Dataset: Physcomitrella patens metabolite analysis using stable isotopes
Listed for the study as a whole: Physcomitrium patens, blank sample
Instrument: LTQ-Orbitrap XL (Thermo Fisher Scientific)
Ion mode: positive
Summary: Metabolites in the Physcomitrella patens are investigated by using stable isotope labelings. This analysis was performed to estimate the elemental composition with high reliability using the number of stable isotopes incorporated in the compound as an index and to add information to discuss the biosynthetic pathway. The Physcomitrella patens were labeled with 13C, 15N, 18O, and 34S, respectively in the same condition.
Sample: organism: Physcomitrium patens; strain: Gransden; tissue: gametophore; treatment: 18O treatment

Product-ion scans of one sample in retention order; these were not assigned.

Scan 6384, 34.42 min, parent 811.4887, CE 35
- Abundant [> 50 %]: 669.415 779.212
- Less abundant [10–50 %]: 637.356
- Low abundance [≤ 10 %]: 277.176 351.249 383.220 670.330 793.235

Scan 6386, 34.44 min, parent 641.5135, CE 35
- Abundant [> 50 %]: 623.471
- Less abundant [10–50 %]: 287.197 337.212 549.478 550.473 621.377 622.544 624.483
- Low abundance [≤ 10 %]: 339.300 497.348 531.467 543.447 557.528 567.420

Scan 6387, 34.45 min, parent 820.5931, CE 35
- Abundant [> 50 %]: 641.494
- Less abundant [10–50 %]: 337.304 802.222
- Low abundance [≤ 10 %]: 361.168 623.319 640.363 658.329 691.416 722.587 742.517 771.534 776.444 785.393 811.242

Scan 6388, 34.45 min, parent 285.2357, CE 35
- Abundant [> 50 %]: 129.896
- Less abundant [10–50 %]: 203.248 212.138 267.108
- Low abundance [≤ 10 %]: 99.101 215.231 225.216 229.238 239.075 243.240 255.312 257.323 268.180 269.145

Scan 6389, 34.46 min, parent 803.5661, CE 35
- Abundant [> 50 %]: 641.448 785.342
- Less abundant [10–50 %]: 640.052 749.595 759.361 767.401
- Low abundance [≤ 10 %]: 481.343 534.294 562.094 731.633 770.955 771.587 776.536 788.812

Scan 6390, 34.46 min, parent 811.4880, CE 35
- Abundant [> 50 %]: 669.377 779.179
- Less abundant [10–50 %]: 637.423
- Low abundance [≤ 10 %]: 383.086 670.416

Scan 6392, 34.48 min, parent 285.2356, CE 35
- Abundant [> 50 %]: 129.885
- Less abundant [10–50 %]: 203.092 211.935 267.246 268.130
- Low abundance [≤ 10 %]: 99.124 130.989 193.164 213.139 223.069 225.053 239.146 249.166 269.189

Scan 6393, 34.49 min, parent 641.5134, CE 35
- Abundant [> 50 %]: 623.460
- Less abundant [10–50 %]: 337.359 549.479
- Low abundance [≤ 10 %]: 285.339 287.324 339.380 361.307 433.350 529.476 531.611 543.585 557.556 567.411 605.616

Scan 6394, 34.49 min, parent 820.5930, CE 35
- Abundant [> 50 %]: 641.377
- Less abundant [10–50 %]: 337.281 623.510 679.599 747.275 785.340 800.551 802.045 803.351
- Low abundance [≤ 10 %]: 447.166 595.672 734.567 779.162 784.338

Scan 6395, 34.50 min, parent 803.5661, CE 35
- Abundant [> 50 %]: 641.384 785.338
- Less abundant [10–50 %]: 337.355 749.499 767.348 771.261 775.407
- Low abundance [≤ 10 %]: 623.406 668.172 671.428 692.486 705.039 712.692 760.846

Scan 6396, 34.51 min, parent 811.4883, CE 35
- Abundant [> 50 %]: 669.351 779.247
- Less abundant [10–50 %]: 637.393
- Low abundance [≤ 10 %]: 383.333

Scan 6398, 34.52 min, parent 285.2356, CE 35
- Abundant [> 50 %]: 129.903 267.215
- Less abundant [10–50 %]: 203.212 212.047 266.144 268.196
- Low abundance [≤ 10 %]: 131.055 193.167 213.101 225.218 239.162 243.175 257.191 269.155

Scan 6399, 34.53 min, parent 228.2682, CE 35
- Abundant [> 50 %]: 211.149
- Less abundant [10–50 %]: 71.078 85.100 86.048 109.081 169.101 173.094 176.185 183.019 185.075 212.168
- Low abundance [≤ 10 %]: 155.185 157.041 159.135

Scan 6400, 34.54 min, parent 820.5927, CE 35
- Abundant [> 50 %]: 641.396
- Less abundant [10–50 %]: 337.189 623.174 802.153
- Low abundance [≤ 10 %]: 353.421 549.780 679.429 767.474 773.356 784.826 785.675 802.907 808.493 810.164

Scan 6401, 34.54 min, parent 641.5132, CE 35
- Abundant [> 50 %]: 623.477
- Less abundant [10–50 %]: 337.279 549.421 567.529
- Low abundance [≤ 10 %]: 269.201 287.316 339.274 489.484 515.458 531.648 543.442 557.531 605.314 609.288

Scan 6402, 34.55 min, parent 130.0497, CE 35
- Abundant [> 50 %]: 83.991
- Low abundance [≤ 10 %]: 102.006

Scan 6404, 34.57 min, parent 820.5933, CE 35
- Abundant [> 50 %]: 641.411
- Less abundant [10–50 %]: 337.335 623.538
- Low abundance [≤ 10 %]: 361.329 499.074 549.478 784.646 785.423 800.996 801.861 803.031

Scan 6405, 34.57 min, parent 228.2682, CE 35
- Abundant [> 50 %]: 211.051
- Less abundant [10–50 %]: 71.049 155.199 159.193 171.070 173.224 183.041 185.219 187.177 194.159 201.195 212.172
- Low abundance [≤ 10 %]: 85.080 145.113

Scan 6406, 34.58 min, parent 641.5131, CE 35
- Abundant [> 50 %]: 623.415
- Less abundant [10–50 %]: 337.391 549.453
- Low abundance [≤ 10 %]: 285.278 287.312 339.237 365.391 515.227 529.470 531.441 543.459 557.452 567.568 605.412

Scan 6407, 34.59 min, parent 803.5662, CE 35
- Abundant [> 50 %]: 641.627 785.368
- Less abundant [10–50 %]: 662.867 749.471 759.684 767.063
- Low abundance [≤ 10 %]: 503.534 655.319 661.610 713.376 722.571 725.573 730.284 757.597

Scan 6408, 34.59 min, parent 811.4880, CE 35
- Abundant [> 50 %]: 669.331 779.339
- Less abundant [10–50 %]: 637.383
- Low abundance [≤ 10 %]: 383.180 778.713

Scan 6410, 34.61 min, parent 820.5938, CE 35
- Abundant [> 50 %]: 641.448
- Less abundant [10–50 %]: 337.353 623.409
- Low abundance [≤ 10 %]: 287.290 361.404 549.478 642.312 784.793 785.413 801.437 802.383 803.351

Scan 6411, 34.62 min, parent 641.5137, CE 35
- Abundant [> 50 %]: 623.405
- Less abundant [10–50 %]: 337.273 549.438 567.465
- Low abundance [≤ 10 %]: 285.188 287.307 339.402 361.342 447.485 503.417 531.530 543.474 557.525 605.534

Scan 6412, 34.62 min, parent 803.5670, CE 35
- Abundant [> 50 %]: 641.551 785.246
- Less abundant [10–50 %]: 457.497 683.773 749.395 767.285 771.281 786.197 793.752
- Low abundance [≤ 10 %]: 631.558 662.669 663.406 707.607 753.427

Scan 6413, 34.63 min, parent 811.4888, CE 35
- Abundant [> 50 %]: 669.381 779.255
- Less abundant [10–50 %]: 637.345
- Low abundance [≤ 10 %]: 277.312 383.313 670.305 793.501

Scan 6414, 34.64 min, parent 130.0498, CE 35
- Abundant [> 50 %]: 83.958
- Low abundance [≤ 10 %]: 102.111 112.115

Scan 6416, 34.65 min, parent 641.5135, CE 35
- Abundant [> 50 %]: 623.503
- Less abundant [10–50 %]: 337.344 549.435 550.522 567.484 622.496 624.456
- Low abundance [≤ 10 %]: 287.245 339.263 497.425 529.530 531.448 543.486 557.490

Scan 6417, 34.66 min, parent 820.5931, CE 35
- Abundant [> 50 %]: 337.320 641.492
- Less abundant [10–50 %]: 419.391 549.654 623.625 767.326 785.376 802.155
- Low abundance [≤ 10 %]: 287.072 339.373 647.427 679.699 740.556 793.410

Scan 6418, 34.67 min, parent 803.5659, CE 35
- Abundant [> 50 %]: 641.576 785.202
- Less abundant [10–50 %]: 499.060 623.516 639.615 703.805 725.386 731.482 749.559 767.194 786.530
- Low abundance [≤ 10 %]: 662.174 748.732 785.802

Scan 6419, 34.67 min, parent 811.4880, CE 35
- Abundant [> 50 %]: 669.335 779.207
- Less abundant [10–50 %]: 637.348
- Low abundance [≤ 10 %]: 277.160 383.298 668.727 670.331
